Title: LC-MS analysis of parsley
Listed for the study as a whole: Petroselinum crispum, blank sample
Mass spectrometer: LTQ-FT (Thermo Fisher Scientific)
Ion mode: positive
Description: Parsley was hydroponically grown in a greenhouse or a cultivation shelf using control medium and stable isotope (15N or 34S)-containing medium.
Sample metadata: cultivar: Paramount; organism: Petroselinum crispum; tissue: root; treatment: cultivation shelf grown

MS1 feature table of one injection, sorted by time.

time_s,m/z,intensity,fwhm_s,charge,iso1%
2807,614.3117,3.9e4,9,-,-
2808,1245.3164,4.3e4,13,1,60
2812,691.0888,4.2e4,9,-,-
2812,1215.3076,4.1e4,25,1,61
2812,584.2640,3.2e4,11,1,36
2812,1339.3956,2.9e4,13,1,60
2814,552.1653,3.0e4,13,1,27
2816,614.3192,3.6e4,18,-,-
2816,1301.2191,3.3e4,14,1,55
2818,651.1744,9.7e4,18,1,28
2818,271.0601,8.3e4,18,1,16
2820,1193.3223,8.4e4,16,1,56
2820,614.3276,3.0e4,18,-,-
2822,666.2249,5.8e4,19,1,23
2824,595.2026,9.6e4,16,1,35
2824,560.1979,4.5e4,16,-,-
2826,815.2766,7.9e4,29,1,41
2826,451.0874,3.0e4,18,-,-
2828,614.2858,3.5e4,10,-,-
2828,552.8597,3.0e4,14,-,-
2828,965.3098,2.9e4,14,1,44
2832,459.1497,9.3e4,21,1,19
2832,555.2228,7.7e4,15,1,32
2832,614.2972,4.6e4,13,-,-
2832,552.8695,3.9e4,13,-,-
2834,476.1763,6.9e4,20,1,23
2834,671.2214,3.7e4,9,-,-
2839,706.2713,6.9e4,22,1,38
2839,979.3243,6.0e4,14,1,44
2839,434.2021,6.0e4,14,1,19
2839,1121.3519,3.7e4,13,-,-
2839,661.2704,3.3e4,14,1,28
2841,711.2288,9.2e4,14,1,38
2841,865.2200,5.5e4,11,1,47
2841,1161.3455,5.0e4,11,1,63
2841,436.1642,3.3e4,20,2,44
2841,399.1650,3.0e4,16,1,28
2842,672.2373,4.5e4,26,1,22
2846,893.3241,1.1e5,19,1,54
2846,1083.2632,6.7e4,18,1,53
2846,857.3029,3.3e4,19,1,40
2848,681.1671,8.6e4,15,1,39
2850,1215.3079,3.0e4,17,1,62
2852,751.3088,3.7e4,15,1,40
2854,614.2784,6.2e4,11,-,-
2854,645.1131,4.5e4,19,1,34
2854,502.5949,3.5e4,13,-,-
2854,789.7793,3.2e4,13,-,-
2856,540.1940,4.4e4,15,2,46
2856,469.2274,3.5e4,9,1,33
2857,581.1661,5.1e4,15,-,-
2859,1119.3792,6.0e4,12,1,40
2859,486.2550,5.1e4,15,1,23
2859,614.3246,4.7e4,13,-,-
2865,691.0916,8.3e4,18,-,-
2865,130.2342,5.3e4,9,-,-
2865,1125.8728,3.8e4,42,-,-
2865,651.0856,3.2e4,33,-,-
2867,614.3056,1.1e5,14,-,-
2867,552.8705,8.9e4,18,-,-
2867,502.6140,6.2e4,11,-,-
2867,394.9123,5.0e4,7,-,-
2867,789.8073,4.9e4,22,-,-
2867,1382.1261,4.8e4,14,-,-
2867,613.6921,4.4e4,42,-,-
2867,650.9563,4.0e4,15,-,-
2867,460.7284,3.8e4,20,-,-
2867,425.2922,3.6e4,20,-,-
2867,368.5851,3.3e4,9,-,-
2869,677.0228,5.5e4,48,-,-
2869,502.5925,3.9e4,13,-,-
2869,966.1223,3.6e4,36,-,-
2869,1301.3871,3.4e4,31,1,71
2869,674.4834,3.0e4,42,-,-
2870,552.8780,7.5e4,26,-,-
2870,130.2342,6.2e4,11,-,-
2870,651.0898,3.7e4,11,1,23
2870,394.9187,3.5e4,34,-,-
2870,671.9632,3.2e4,38,-,-
2870,482.1017,3.1e4,46,-,-
2870,651.2170,2.9e4,27,1,35
2872,652.1781,1.3e5,29,-,-
2872,789.8209,4.9e4,25,-,-
2872,651.0989,3.8e4,20,1,31
2873,271.0584,8.1e4,31,1,21
2873,612.6467,5.7e4,46,-,-
2873,673.2210,5.7e4,46,-,-
2873,1105.7179,3.9e4,17,-,-
2873,519.5873,3.5e4,48,-,-
2873,480.4915,3.0e4,40,-,-
2875,614.2850,1.0e5,6,-,-
2875,562.9527,9.5e4,44,-,-
2875,691.0653,9.1e4,26,-,-
2875,552.8585,9.0e4,13,-,-
2875,517.7175,8.8e4,48,-,-
2875,843.0974,8.5e4,46,-,-
2875,750.2050,7.6e4,46,-,-
2875,614.7410,7.4e4,46,-,-
2875,516.9733,6.9e4,48,-,-
2875,561.1959,6.7e4,44,-,-
2875,560.3217,6.6e4,46,-,-
2875,130.2342,6.3e4,21,-,-
2875,747.0883,6.1e4,46,-,-
2875,1120.6113,6.0e4,51,-,-
2875,562.0731,6.0e4,46,-,-
2875,789.7851,5.8e4,9,-,-
2875,502.5996,5.7e4,13,-,-
2875,748.6434,5.6e4,48,-,-
2875,518.4638,5.4e4,46,-,-
2875,1124.1137,5.2e4,52,-,-
2875,481.1343,5.0e4,48,-,-
2875,847.0686,4.6e4,46,-,-
2875,1122.3593,4.5e4,44,-,-
2875,518.8378,4.5e4,46,-,-
2875,1127.6380,4.5e4,52,-,-
2875,839.1631,4.2e4,44,-,-
2875,614.2658,4.0e4,8,-,-
2875,563.8353,4.0e4,50,-,-
2875,846.0725,3.9e4,46,-,-
2875,610.5666,3.8e4,44,-,-
2875,841.1258,3.6e4,38,-,-
2875,1343.8794,3.5e4,40,-,-
2875,394.9041,3.5e4,20,-,-
2875,483.7228,3.4e4,42,-,-
2875,845.0782,3.4e4,46,-,-
2875,518.0904,3.4e4,48,-,-
2875,171.0765,3.3e4,51,-,-
2875,552.8455,3.1e4,13,-,-
2875,1348.9173,3.0e4,40,-,-
2875,483.0730,2.9e4,46,-,-
2875,1353.9979,2.9e4,40,-,-
2875,450.5059,2.9e4,46,-,-
2877,614.2956,9.3e4,9,-,-
2877,964.8263,8.9e4,46,-,-
2877,691.0804,8.4e4,20,-,-
2877,519.1140,6.1e4,23,-,-
2877,959.6772,6.1e4,46,-,-
2877,675.7508,5.4e4,46,-,-
2877,1382.1495,4.7e4,32,-,-
2877,651.0893,4.3e4,18,-,-
2877,394.9131,3.4e4,11,-,-
2877,651.2124,3.3e4,29,1,31
2877,921.4417,3.3e4,25,-,-
2877,651.0743,3.1e4,29,-,-
2878,962.2449,8.2e4,46,-,-
2878,967.4215,7.4e4,48,-,-
2878,1305.3209,5.8e4,36,-,-
2878,502.6066,4.3e4,29,-,-
2878,1301.1412,4.0e4,33,-,-
2878,520.7157,2.9e4,46,-,-
2880,481.7788,3.4e4,44,-,-
2880,559.4500,3.2e4,40,-,-
2880,495.1504,3.1e4,14,-,-
2881,691.1111,7.9e4,16,-,-
2881,789.8338,4.6e4,23,-,-
2881,394.9259,3.7e4,27,-,-
2881,460.7454,3.3e4,24,-,-
2881,651.1002,3.3e4,12,-,-
2881,425.3049,3.0e4,22,-,-
2883,614.3125,9.2e4,31,-,-
2883,552.8801,8.4e4,7,-,-
2883,519.2122,7.2e4,48,-,-
2883,1302.1403,4.6e4,33,-,-
2883,394.9218,3.9e4,33,-,-
2883,921.4615,3.4e4,27,-,-
2883,425.2976,3.4e4,42,-,-
2883,1105.7385,3.1e4,16,-,-
2887,614.3309,9.8e4,9,-,-
2887,552.8951,8.4e4,17,-,-
2887,691.1210,7.6e4,12,-,-
2887,502.6329,5.1e4,17,-,-
2887,789.8490,4.5e4,16,-,-
2888,614.3228,9.4e4,16,-,-
2888,532.1785,4.1e4,20,2,54
2892,552.8860,8.1e4,30,-,-
2892,502.6253,5.5e4,29,-,-
2892,715.1883,3.7e4,15,1,32
2894,614.3139,6.8e4,11,-,-
2894,745.0951,4.8e4,13,1,55
2896,767.2562,4.3e4,11,-,-
2898,614.3024,4.7e4,9,-,-
2901,417.1756,4.4e4,11,1,20
2901,502.6305,3.0e4,8,-,-
2904,434.2023,3.4e4,11,-,-
2905,907.3045,4.3e4,17,1,60
2905,614.3395,3.7e4,15,-,-
2905,552.9077,3.5e4,26,-,-
2907,301.0706,5.1e4,15,1,17
2907,437.1724,4.6e4,19,2,55
2909,753.2770,3.1e4,26,-,-
2913,370.6385,5.5e4,12,2,33
2913,740.2708,4.9e4,12,-,-
2913,614.3356,4.6e4,10,-,-
2913,552.9014,4.1e4,17,-,-
2913,797.2307,3.9e4,17,1,42
2915,504.2081,3.3e4,13,1,24
2915,767.2557,3.2e4,17,1,47
2921,665.1729,4.0e4,15,-,-
2921,691.1865,3.8e4,8,-,-
2922,301.0706,8.1e4,12,1,19
2922,614.2894,4.6e4,10,-,-
2922,552.8614,3.8e4,27,-,-
2922,691.0724,3.8e4,10,-,-
2924,614.2825,5.7e4,17,-,-
2924,691.1878,4.1e4,12,1,25
2926,681.1868,9.5e4,20,1,26
2926,681.1173,8.4e4,20,1,28
2926,565.1193,6.2e4,19,1,27
2928,614.3240,5.0e4,15,-,-
2928,551.1400,4.0e4,16,1,34
2928,1109.3001,3.3e4,18,1,58
2930,446.1659,9.1e4,20,1,21
2930,429.1393,4.5e4,18,-,-
2932,614.3034,5.5e4,20,-,-
2932,552.8737,4.8e4,9,-,-
2932,691.0884,4.6e4,20,-,-
2935,614.3318,4.0e4,10,-,-
2935,691.1208,3.0e4,12,-,-
2937,552.8858,4.4e4,23,-,-
2937,502.6252,3.0e4,20,-,-
2938,937.2778,6.6e4,16,1,60
2938,522.2910,3.4e4,12,1,29
2938,301.0706,3.4e4,7,-,-
2944,697.2495,3.0e4,13,1,38
2944,771.2138,3.0e4,13,1,37
2944,614.2854,3.0e4,11,-,-
2945,590.2811,7.5e4,15,1,33
2947,573.2544,7.3e4,15,1,26
2947,614.3135,4.9e4,23,-,-
2947,691.0998,4.3e4,29,-,-
2947,540.1937,4.1e4,17,2,47
2947,687.2291,3.6e4,17,1,31
2953,370.6385,8.6e4,11,2,25
2953,740.2706,6.5e4,10,1,20
2953,614.3022,4.8e4,15,-,-
2953,437.1722,4.0e4,33,2,36
2953,691.0877,4.0e4,24,-,-
2953,892.2563,3.6e4,15,2,101
2953,552.8778,3.3e4,17,-,-
2953,271.0599,2.9e4,15,-,-
2955,525.1774,6.4e4,17,2,53
2955,691.1088,3.4e4,26,-,-
2957,1473.3091,5.9e4,16,1,71
2961,584.2555,3.7e4,16,1,28
2961,271.0602,3.7e4,12,-,-
2961,691.0725,3.3e4,14,-,-
2961,1387.3084,2.9e4,29,1,72
2963,614.2910,3.9e4,22,-,-
2963,607.1664,3.7e4,14,1,30
2963,871.3394,3.6e4,14,1,51
2963,552.8607,2.9e4,10,-,-
2967,761.2299,3.8e4,16,1,47
2971,565.1555,6.8e4,112,-,-
2971,614.3295,3.7e4,6,-,-
2973,646.1982,5.7e4,17,1,30
2978,437.1720,1.0e5,24,2,41
2978,614.3201,4.3e4,11,-,-
2978,552.8905,3.7e4,9,-,-
2978,691.1071,3.6e4,17,-,-
2980,873.3378,3.1e4,17,1,39
2982,772.3544,5.5e4,22,1,48
2982,689.2959,4.6e4,24,1,43
2982,541.2432,3.1e4,19,1,38
2984,777.3094,5.9e4,22,1,44
2984,614.2986,3.1e4,13,-,-
2988,849.2969,7.9e4,21,1,50
2988,579.2073,3.9e4,17,1,26
2990,472.0697,6.9e4,17,1,22
2990,692.2914,6.9e4,15,1,38
2990,879.3438,4.9e4,25,1,45
2990,614.3447,4.1e4,7,-,-
2991,553.1553,8.9e4,17,1,24
2993,552.8826,3.8e4,17,-,-
2997,1127.2902,2.9e4,13,1,79
2999,614.3071,4.6e4,17,-,-
2999,552.8753,4.0e4,23,-,-
2999,691.0876,3.9e4,23,-,-
2999,869.3064,3.8e4,19,1,40
3003,271.0600,7.8e4,21,1,14
3003,1255.2641,5.0e4,15,1,67
3003,436.1642,3.5e4,23,2,33
3005,1205.3363,4.7e4,14,1,61
3005,552.8955,3.5e4,14,-,-
3007,704.2553,7.1e4,16,1,27
3007,767.1669,6.3e4,53,1,36
3007,614.2885,4.0e4,8,-,-
3007,691.0718,3.2e4,10,-,-
3007,552.8640,3.1e4,18,-,-
3014,614.3093,3.8e4,12,-,-
3016,552.8832,3.3e4,12,-,-
3018,572.2548,6.3e4,18,1,28
3020,587.1969,3.5e4,18,1,30
3020,614.3176,3.4e4,10,-,-
3022,763.2442,5.6e4,16,1,38
3034,512.2701,6.0e4,14,1,29
3037,525.1965,9.8e4,14,1,23
3037,356.6645,3.2e4,10,-,-
3039,436.1643,3.6e4,31,-,-
3039,614.3289,2.9e4,10,-,-
3041,801.1885,7.4e4,17,1,37
3043,659.2550,7.8e4,17,1,31
3043,502.6145,2.9e4,17,-,-
3045,1023.2780,1.2e5,36,1,61
3045,676.2819,3.8e4,19,-,-
3045,614.2933,3.7e4,11,-,-
3045,552.8668,3.0e4,13,-,-
3047,551.1763,1.1e5,19,1,26
3047,367.1388,8.1e4,15,1,20
3047,763.2454,6.3e4,17,1,38
3047,691.0791,3.3e4,13,-,-
3047,499.1810,2.9e4,13,1,29
3049,677.2826,4.9e4,15,1,54
3049,690.2670,4.2e4,35,1,21
3049,691.0938,4.2e4,43,-,-
3049,552.8740,3.8e4,11,-,-
3049,653.2427,3.5e4,15,-,-
3049,789.8171,3.0e4,25,-,-
3051,623.2128,9.1e4,35,1,39
3051,654.2058,7.9e4,17,-,-
3051,1323.4526,6.4e4,11,1,64
3051,691.1009,5.0e4,46,-,-
3051,313.0918,4.5e4,15,-,-
3051,502.6246,3.1e4,23,-,-
3053,552.8814,4.3e4,49,-,-
3055,772.2862,1.1e5,23,2,71
3055,777.1887,3.8e4,17,1,35
3058,549.1242,1.1e5,17,1,28
3058,694.3121,7.6e4,15,1,30
3060,873.3382,1.3e5,15,1,42
3060,910.3512,1.2e5,39,1,50
3060,845.3033,8.7e4,26,1,44
3060,883.3310,6.8e4,15,2,85
3060,428.1671,3.9e4,21,-,-
3062,857.3033,9.5e4,29,1,46
3062,614.3171,5.5e4,23,-,-
3062,552.8902,4.9e4,21,-,-
3062,884.3274,3.0e4,17,1,26
3064,549.1607,3.7e4,15,1,27
3068,311.1278,4.7e4,18,1,20
3068,341.1384,2.9e4,14,-,-
3070,1323.4526,7.1e4,12,1,76
3070,313.0918,5.0e4,16,1,19
3070,688.2369,4.5e4,16,-,-
3070,614.2911,4.3e4,16,-,-
3070,552.8722,3.7e4,20,-,-
3070,552.8629,3.4e4,21,-,-
3070,341.1620,2.9e4,14,2,37
3072,624.2164,3.1e4,14,-,-
3074,443.1549,3.2e4,13,1,20
3076,460.1815,9.4e4,20,1,23
3076,481.1325,5.2e4,25,1,22
3076,459.1495,3.8e4,15,1,30
3076,614.3059,3.7e4,27,-,-
3076,614.3225,3.5e4,9,-,-
3076,425.1444,3.0e4,20,-,-
3078,857.2146,4.7e4,15,1,44
3078,585.1816,4.0e4,17,1,31
3080,497.1056,3.2e4,19,-,-
3084,772.2964,3.2e4,17,1,38
3085,520.0907,4.1e4,21,1,29
3085,586.2791,4.1e4,22,1,34
3085,847.2292,2.9e4,18,1,51
3087,436.1639,9.1e4,61,2,38
3089,437.6736,3.5e4,26,-,-
3091,710.3064,8.5e4,26,1,32
3095,552.8948,3.3e4,12,-,-
3095,691.1075,3.2e4,18,-,-
3095,519.1646,3.1e4,14,1,29
3097,935.3180,1.0e5,14,1,42
3097,596.2632,3.1e4,18,1,48
3103,693.1657,1.0e5,14,1,30
3103,344.1394,3.0e4,10,2,35
3105,552.8730,3.2e4,24,-,-
3107,614.3167,3.8e4,20,-,-
3107,344.1399,3.7e4,10,2,28
3107,687.2725,3.5e4,12,-,-
3110,694.3114,3.1e4,14,1,29
3116,742.2851,3.9e4,14,1,45
3116,614.2903,3.2e4,10,-,-
3118,871.3212,6.9e4,42,1,37
3118,687.2284,3.0e4,18,1,41
3119,598.2701,1.1e5,15,1,29
3119,425.0924,5.1e4,17,1,14
3123,552.8912,3.2e4,11,-,-
3129,452.1772,5.2e4,21,2,40
3129,552.8817,3.2e4,16,-,-
3131,709.2490,8.6e4,14,1,37
3131,614.3094,3.5e4,14,-,-
3131,691.0944,2.9e4,14,-,-
3133,873.3372,6.4e4,18,1,32
3135,614.2901,3.4e4,24,-,-
3137,356.6645,7.0e4,12,2,33
3137,445.1693,3.4e4,24,2,45
3139,529.2576,6.8e4,14,1,28
3139,712.3222,4.0e4,14,1,30
3139,614.2981,3.7e4,14,-,-
3139,710.3065,3.6e4,20,1,31
3141,552.8724,3.2e4,56,-,-
3143,827.2026,4.0e4,16,1,32
3145,476.1759,4.2e4,20,1,28
